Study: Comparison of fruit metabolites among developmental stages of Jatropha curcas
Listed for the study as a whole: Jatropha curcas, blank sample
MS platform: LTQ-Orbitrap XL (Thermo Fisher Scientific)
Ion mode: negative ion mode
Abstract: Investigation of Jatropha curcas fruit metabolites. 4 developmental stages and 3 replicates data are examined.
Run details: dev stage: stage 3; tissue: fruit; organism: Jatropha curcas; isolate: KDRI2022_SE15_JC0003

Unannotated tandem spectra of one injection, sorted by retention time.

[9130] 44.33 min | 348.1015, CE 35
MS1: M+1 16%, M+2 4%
strong (>30%): 207.040 304.051

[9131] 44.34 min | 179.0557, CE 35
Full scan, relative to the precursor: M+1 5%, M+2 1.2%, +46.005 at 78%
strong (>30%): 89.004 119.023 143.084 160.966
medium (5-30%): 71.013 87.046 101.135 113.098 131.056 148.915 159.112
weak (<5%): 141.035 151.164

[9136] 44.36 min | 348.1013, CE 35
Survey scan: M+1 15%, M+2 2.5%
strong (>30%): 207.063 304.019

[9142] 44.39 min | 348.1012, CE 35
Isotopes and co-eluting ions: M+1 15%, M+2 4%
strong (>30%): 207.047 304.081

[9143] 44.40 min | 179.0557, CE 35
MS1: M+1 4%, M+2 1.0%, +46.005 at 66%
strong (>30%): 89.041 118.863 143.081 161.027
medium (5-30%): 86.988 113.008 130.935 159.095
weak (<5%): 71.101 101.104 106.860 116.997 148.810

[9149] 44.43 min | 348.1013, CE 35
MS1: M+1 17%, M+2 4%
strong (>30%): 207.045 304.053

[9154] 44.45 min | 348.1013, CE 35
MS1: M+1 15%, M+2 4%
strong (>30%): 207.064 304.043

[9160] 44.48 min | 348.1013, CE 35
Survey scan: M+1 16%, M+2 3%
strong (>30%): 207.132 304.143

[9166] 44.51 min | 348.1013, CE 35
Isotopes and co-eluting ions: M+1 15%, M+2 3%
strong (>30%): 207.043 304.078

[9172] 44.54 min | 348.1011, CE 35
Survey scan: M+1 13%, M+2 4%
strong (>30%): 207.053 304.079

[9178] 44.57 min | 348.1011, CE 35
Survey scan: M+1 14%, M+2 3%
strong (>30%): 207.080 304.063

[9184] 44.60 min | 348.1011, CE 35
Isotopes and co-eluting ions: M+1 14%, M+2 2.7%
strong (>30%): 207.053 304.032

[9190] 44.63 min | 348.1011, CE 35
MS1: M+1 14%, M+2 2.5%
strong (>30%): 207.008 304.039

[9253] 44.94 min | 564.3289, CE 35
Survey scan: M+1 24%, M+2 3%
strong (>30%): 504.186

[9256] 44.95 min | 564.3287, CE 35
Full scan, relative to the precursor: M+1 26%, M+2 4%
strong (>30%): 504.190

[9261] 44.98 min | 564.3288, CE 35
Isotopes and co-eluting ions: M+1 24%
strong (>30%): 504.137

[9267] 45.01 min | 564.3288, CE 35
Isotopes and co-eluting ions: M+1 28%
strong (>30%): 504.185

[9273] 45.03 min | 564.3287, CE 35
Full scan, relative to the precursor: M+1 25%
strong (>30%): 504.147

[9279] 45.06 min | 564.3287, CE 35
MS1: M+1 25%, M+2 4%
strong (>30%): 504.172

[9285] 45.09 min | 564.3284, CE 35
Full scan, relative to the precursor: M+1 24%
strong (>30%): 504.136

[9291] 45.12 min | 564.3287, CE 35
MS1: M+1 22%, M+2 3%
strong (>30%): 504.108

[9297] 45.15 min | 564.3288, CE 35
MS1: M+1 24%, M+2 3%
strong (>30%): 504.167

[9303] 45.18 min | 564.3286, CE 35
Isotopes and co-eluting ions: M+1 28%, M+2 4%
strong (>30%): 504.169

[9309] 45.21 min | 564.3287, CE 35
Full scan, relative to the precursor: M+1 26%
strong (>30%): 504.151

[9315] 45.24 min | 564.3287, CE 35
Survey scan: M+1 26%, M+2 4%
strong (>30%): 504.157

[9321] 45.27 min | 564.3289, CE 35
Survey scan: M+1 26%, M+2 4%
strong (>30%): 504.133

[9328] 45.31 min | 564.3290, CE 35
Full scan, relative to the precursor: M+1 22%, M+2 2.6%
strong (>30%): 504.145

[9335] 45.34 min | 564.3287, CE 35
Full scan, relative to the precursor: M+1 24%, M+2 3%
strong (>30%): 504.146

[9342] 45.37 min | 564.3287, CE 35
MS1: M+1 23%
strong (>30%): 504.176

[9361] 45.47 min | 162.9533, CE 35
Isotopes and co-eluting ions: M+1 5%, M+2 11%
strong (>30%): 125.081 127.025
medium (5-30%): 113.953 118.993
weak (<5%): 115.146 117.125 143.063

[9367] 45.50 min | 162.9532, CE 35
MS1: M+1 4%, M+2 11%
strong (>30%): 125.072 127.018
medium (5-30%): 119.004 143.164

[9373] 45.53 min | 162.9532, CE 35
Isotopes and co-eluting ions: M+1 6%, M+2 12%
strong (>30%): 125.030 127.029
medium (5-30%): 119.021 145.087

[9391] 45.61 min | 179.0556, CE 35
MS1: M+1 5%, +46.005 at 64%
strong (>30%): 88.952 143.052 160.953
medium (5-30%): 101.078 113.072 116.982 118.954 130.904 149.038 158.899
weak (<5%): 134.965

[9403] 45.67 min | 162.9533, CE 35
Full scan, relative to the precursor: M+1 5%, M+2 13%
strong (>30%): 125.036 126.908
medium (5-30%): 119.121

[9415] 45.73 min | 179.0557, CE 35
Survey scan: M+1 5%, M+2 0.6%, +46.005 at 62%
strong (>30%): 119.015 143.094 160.926
medium (5-30%): 86.955 89.071 101.065 112.994 117.142 131.128 135.158 148.975 158.959
weak (<5%): 124.989 141.010 146.886

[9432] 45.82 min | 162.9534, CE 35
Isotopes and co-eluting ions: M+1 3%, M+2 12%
strong (>30%): 124.979 126.997
medium (5-30%): 133.883
weak (<5%): 121.105 143.166

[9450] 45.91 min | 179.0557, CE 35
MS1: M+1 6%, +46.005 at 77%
strong (>30%): 143.065 161.073
medium (5-30%): 89.100 101.100 112.995 117.110 118.990 130.912 148.982 159.047
weak (<5%): 141.086

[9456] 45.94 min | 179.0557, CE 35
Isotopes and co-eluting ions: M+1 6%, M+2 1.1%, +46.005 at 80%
strong (>30%): 89.094 143.099 161.071
medium (5-30%): 71.037 101.044 106.872 113.073 117.058 119.034 130.963 148.984 158.831

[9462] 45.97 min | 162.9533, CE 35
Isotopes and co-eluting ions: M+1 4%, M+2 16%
strong (>30%): 125.007 126.947
weak (<5%): 122.083

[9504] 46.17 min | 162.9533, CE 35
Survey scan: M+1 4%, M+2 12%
strong (>30%): 125.065 127.018
weak (<5%): 114.946 119.034

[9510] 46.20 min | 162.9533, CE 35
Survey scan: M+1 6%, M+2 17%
strong (>30%): 125.062 127.044
weak (<5%): 118.964

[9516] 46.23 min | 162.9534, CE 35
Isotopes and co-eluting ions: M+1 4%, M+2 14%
strong (>30%): 125.044 126.999

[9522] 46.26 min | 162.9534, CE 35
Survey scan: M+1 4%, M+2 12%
strong (>30%): 124.993 127.003

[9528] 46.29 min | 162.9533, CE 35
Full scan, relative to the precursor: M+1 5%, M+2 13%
strong (>30%): 125.088 126.985

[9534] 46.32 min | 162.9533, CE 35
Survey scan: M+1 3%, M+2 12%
strong (>30%): 125.053 127.048
medium (5-30%): 119.081
weak (<5%): 97.011

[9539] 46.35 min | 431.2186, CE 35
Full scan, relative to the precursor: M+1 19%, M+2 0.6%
strong (>30%): 152.978
medium (5-30%): 170.955

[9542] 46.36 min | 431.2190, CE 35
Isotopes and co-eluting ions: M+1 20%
strong (>30%): 152.978
medium (5-30%): 171.034

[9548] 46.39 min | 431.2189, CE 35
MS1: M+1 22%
strong (>30%): 152.967
medium (5-30%): 170.988

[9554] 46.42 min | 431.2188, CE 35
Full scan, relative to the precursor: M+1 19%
strong (>30%): 152.974
medium (5-30%): 171.064

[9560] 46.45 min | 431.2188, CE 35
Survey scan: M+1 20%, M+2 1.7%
strong (>30%): 153.002
medium (5-30%): 171.091

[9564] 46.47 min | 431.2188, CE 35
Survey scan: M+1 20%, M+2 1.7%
strong (>30%): 152.969
medium (5-30%): 154.028 171.018

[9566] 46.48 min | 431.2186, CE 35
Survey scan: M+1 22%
strong (>30%): 152.982
medium (5-30%): 171.080

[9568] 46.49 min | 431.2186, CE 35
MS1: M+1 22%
strong (>30%): 153.016
medium (5-30%): 154.002 171.039

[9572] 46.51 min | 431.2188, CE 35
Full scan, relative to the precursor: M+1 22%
strong (>30%): 152.979
medium (5-30%): 171.040

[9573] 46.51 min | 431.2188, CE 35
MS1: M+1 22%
strong (>30%): 152.995
medium (5-30%): 154.053 171.033

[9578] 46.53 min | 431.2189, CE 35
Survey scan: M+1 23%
strong (>30%): 152.974
medium (5-30%): 171.029

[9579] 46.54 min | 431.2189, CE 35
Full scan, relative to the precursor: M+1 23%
strong (>30%): 152.963
medium (5-30%): 154.074 171.084

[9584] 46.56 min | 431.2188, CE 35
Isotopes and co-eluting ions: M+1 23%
strong (>30%): 152.954
medium (5-30%): 170.972

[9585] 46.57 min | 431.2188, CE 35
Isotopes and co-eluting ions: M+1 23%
strong (>30%): 152.977
medium (5-30%): 153.974 171.065

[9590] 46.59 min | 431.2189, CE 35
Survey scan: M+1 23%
strong (>30%): 152.970
medium (5-30%): 171.013

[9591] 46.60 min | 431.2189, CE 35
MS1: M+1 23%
strong (>30%): 153.000
medium (5-30%): 154.018 171.066

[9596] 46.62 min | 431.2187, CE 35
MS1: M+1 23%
strong (>30%): 153.004
medium (5-30%): 171.057

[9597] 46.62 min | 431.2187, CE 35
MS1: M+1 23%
strong (>30%): 152.980
medium (5-30%): 153.990 171.002

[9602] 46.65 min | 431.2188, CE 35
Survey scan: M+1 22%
strong (>30%): 152.993
medium (5-30%): 171.119

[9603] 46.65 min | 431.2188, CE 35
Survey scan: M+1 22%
strong (>30%): 152.958
medium (5-30%): 154.026 171.015

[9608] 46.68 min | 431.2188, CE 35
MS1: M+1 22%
strong (>30%): 152.988
medium (5-30%): 171.123

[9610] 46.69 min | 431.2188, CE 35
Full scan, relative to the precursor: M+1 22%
strong (>30%): 153.003
medium (5-30%): 154.049 170.952

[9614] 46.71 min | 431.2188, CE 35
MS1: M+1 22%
strong (>30%): 153.000
medium (5-30%): 170.978

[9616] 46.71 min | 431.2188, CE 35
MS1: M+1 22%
strong (>30%): 152.961
medium (5-30%): 154.086 171.083

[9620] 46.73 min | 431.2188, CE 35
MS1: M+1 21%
strong (>30%): 152.970
medium (5-30%): 171.101

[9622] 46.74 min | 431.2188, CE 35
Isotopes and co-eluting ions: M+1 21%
strong (>30%): 152.995
medium (5-30%): 154.048 171.073

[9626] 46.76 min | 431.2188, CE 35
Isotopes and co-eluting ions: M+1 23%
strong (>30%): 152.965
medium (5-30%): 171.024

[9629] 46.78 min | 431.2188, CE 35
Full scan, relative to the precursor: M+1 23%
strong (>30%): 152.988
medium (5-30%): 154.036 171.065

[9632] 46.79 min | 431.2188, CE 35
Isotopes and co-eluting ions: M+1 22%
strong (>30%): 152.983
medium (5-30%): 170.984
